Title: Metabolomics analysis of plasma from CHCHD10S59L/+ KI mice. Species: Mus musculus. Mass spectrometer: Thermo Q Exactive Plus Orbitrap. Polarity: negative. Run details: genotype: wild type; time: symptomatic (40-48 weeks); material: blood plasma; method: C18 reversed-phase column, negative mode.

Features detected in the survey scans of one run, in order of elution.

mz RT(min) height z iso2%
193.951 9.91 1.3e5 - -
308.112 9.92 1.6e5 - -
297.135 9.93 4.0e5 1 -
118.926 9.93 3.5e5 - -
269.151 9.93 1.2e5 - -
237.075 9.94 1.5e5 - -
296.148 9.94 2.4e5 1 -
245.103 9.96 4.4e5 1 -
331.131 9.96 2.0e5 - -
255.114 9.96 5.2e5 1 -
299.198 9.96 3.5e5 - -
111.080 9.96 1.5e5 - -
245.140 9.96 1.4e5 - -
215.092 9.97 7.3e5 - -
153.055 9.97 5.1e5 1 -
155.071 9.97 3.7e5 1 -
385.235 9.97 3.4e5 - -
118.926 9.97 3.6e5 - -
494.217 9.97 2.6e5 1 -
341.209 9.97 1.9e5 - -
141.091 9.97 1.9e5 - -
167.107 9.97 1.7e5 - -
321.057 9.97 1.6e5 - -
272.151 9.97 3.8e5 1 -
113.096 9.97 1.4e5 - -
257.140 9.98 3.9e5 1 -
375.167 9.98 7.9e5 1 4
357.240 9.98 1.9e5 1 -
115.907 9.98 1.4e5 - -
271.119 9.99 2.1e5 - -
397.149 9.99 1.7e5 - -
454.222 10.00 2.9e5 1 -
229.062 10.00 1.9e5 - -
258.171 10.00 1.5e5 - -
395.256 10.01 7.6e5 1 -
333.183 10.01 1.6e5 - -
183.102 10.02 1.4e5 - -
293.101 10.02 1.3e5 - -
360.240 10.03 3.1e5 1 -
355.225 10.03 1.9e5 - -
247.155 10.04 1.8e5 - -
231.124 10.04 3.8e5 1 -
118.926 10.04 3.5e5 - -
199.097 10.05 4.9e5 1 -
350.120 10.06 3.3e5 1 -
155.107 10.07 1.9e5 - -
236.127 10.07 1.6e5 - -
442.092 10.07 1.5e5 - -
221.079 10.07 1.5e5 - -
178.050 10.07 4.3e5 - -
134.060 10.07 3.9e5 - -
475.183 10.07 2.6e5 - -
344.103 10.07 1.3e5 - -
156.066 10.08 2.4e5 - -
275.151 10.09 4.8e5 - -
169.086 10.09 1.7e5 - -
227.090 10.09 4.1e5 - -
371.902 10.09 1.4e5 - -
325.178 10.10 1.5e5 - -
245.103 10.10 5.8e5 - -
118.926 10.10 2.9e5 - -
331.141 10.11 1.3e5 - -
285.135 10.12 6.9e5 1 -
441.171 10.12 1.8e5 1 -
307.117 10.12 1.5e5 - -
345.195 10.12 1.4e5 - -
257.140 10.13 5.7e5 1 -
229.108 10.13 5.7e5 1 -
270.172 10.14 3.5e5 - -
259.119 10.14 3.4e5 - -
259.155 10.14 1.5e5 - -
286.167 10.15 1.7e5 - -
253.070 10.16 2.7e5 - -
115.932 10.17 1.3e5 - -
282.172 10.17 1.2e5 - -
242.140 10.17 1.9e5 - -
190.050 10.17 1.8e5 - -
357.204 10.17 1.5e5 - -
595.301 10.17 1.3e5 - -
118.926 10.17 3.7e5 - -
428.227 10.17 2.1e5 1 -
311.151 10.18 2.1e5 - -
185.081 10.18 2.6e5 - -
255.124 10.19 3.7e5 1 -
263.091 10.20 3.0e5 1 -
221.059 10.20 2.7e5 1 -
466.222 10.20 1.4e5 - -
321.183 10.21 1.8e5 1 -
365.172 10.21 1.3e5 - -
291.122 10.21 5.9e5 1 -
325.214 10.21 4.5e5 1 -
359.110 10.21 1.6e5 - -
118.926 10.22 3.3e5 - -
349.177 10.22 2.5e5 - -
644.763 10.22 2.2e5 2 -
316.213 10.22 1.7e5 - -
372.214 10.22 1.5e5 - -
245.140 10.22 6.5e5 1 -
259.155 10.23 2.5e5 - -
239.090 10.24 2.7e5 - -
444.218 10.24 1.6e5 - -
285.135 10.25 6.5e5 1 -
414.097 10.25 3.3e5 1 37
227.129 10.26 5.5e5 - -
228.124 10.27 1.6e5 - -
295.117 10.28 3.8e5 - -
441.170 10.28 7.1e5 1 -
128.949 10.28 2.3e5 - -
199.097 10.28 1.9e5 - -
423.213 10.28 1.4e5 - -
345.196 10.29 6.2e5 1 34
139.112 10.29 5.1e5 1 -
313.120 10.29 4.4e5 1 -
362.120 10.29 3.8e5 1 -
309.219 10.29 3.2e5 1 -
326.071 10.29 1.6e5 - -
284.104 10.29 1.5e5 - -
346.036 10.29 1.5e5 - -
430.108 10.29 1.5e5 - -
183.102 10.29 6.8e5 1 -
114.933 10.29 6.6e5 - -
353.054 10.29 4.7e5 1 -
427.058 10.29 2.4e5 - -
425.217 10.29 2.2e5 - -
323.021 10.29 2.2e5 - -
421.041 10.29 2.2e5 - -
281.054 10.29 2.0e5 - -
356.103 10.29 1.6e5 - -
248.127 10.29 1.3e5 - -
285.066 10.29 6.9e5 1 -
359.071 10.29 6.2e5 1 -
256.156 10.29 5.3e5 - -
313.178 10.29 1.8e5 1 -
239.069 10.29 1.7e5 - -
301.039 10.29 1.3e5 - -
447.199 10.30 1.9e5 1 -
117.918 10.30 6.4e5 - -
61.987 10.30 3.1e5 - -
168.989 10.30 1.7e5 - -
258.171 10.31 1.5e5 - -
329.161 10.32 1.6e5 1 -
118.926 10.32 3.3e5 - -
371.256 10.33 3.6e5 1 -
321.182 10.33 1.8e5 - -
333.008 10.33 1.3e5 - -
173.118 10.34 7.4e5 1 -
118.926 10.34 3.6e5 - -
253.145 10.34 3.1e5 1 -
299.112 10.34 1.7e5 - -
359.109 10.34 1.6e5 - -
239.090 10.34 1.2e5 - -
291.122 10.35 5.8e5 1 -
257.140 10.36 4.0e5 1 -
389.182 10.36 2.6e5 - -
271.156 10.36 2.5e5 1 -
429.087 10.37 1.4e5 - -
166.050 10.37 1.4e5 - -
361.100 10.37 8.5e5 1 -
293.112 10.38 8.1e5 1 -
157.086 10.38 3.0e5 - -
357.240 10.39 1.8e5 - -
253.106 10.39 1.6e5 - -
428.112 10.39 8.5e5 1 33
343.213 10.39 1.4e5 - -
496.100 10.40 1.6e5 - -
273.135 10.41 6.7e5 1 -
295.117 10.41 1.8e5 - -
207.012 10.43 4.8e5 - -
242.176 10.43 3.7e5 1 -
141.091 10.43 1.6e5 - -
118.926 10.44 3.5e5 - -
482.085 10.45 3.0e5 1 29
313.128 10.45 1.8e5 - -
255.122 10.46 6.9e5 1 -
259.119 10.46 5.4e5 1 -
200.129 10.46 3.1e5 1 -
323.109 10.46 3.1e5 1 -
317.092 10.46 1.5e5 - -
215.092 10.46 1.3e5 - -
115.932 10.46 1.2e5 - -
357.193 10.46 1.7e5 1 -
173.118 10.47 2.2e5 - -
118.926 10.47 3.2e5 - -
609.317 10.48 4.9e5 1 -
239.048 10.48 2.4e5 - -
385.224 10.48 1.6e5 1 -
299.151 10.48 4.3e5 1 -
399.251 10.49 5.4e5 - -
211.097 10.49 1.2e5 - -
285.084 10.50 1.3e5 - -
313.120 10.50 1.8e5 1 -
475.205 10.51 2.7e5 1 -
300.182 10.51 1.6e5 - -
543.192 10.51 1.4e5 - -
289.166 10.51 2.9e5 - -
257.140 10.52 7.6e5 1 -
118.926 10.52 3.5e5 - -
330.042 10.52 1.3e5 - -
239.129 10.52 1.3e5 - -
261.171 10.53 8.3e5 1 -
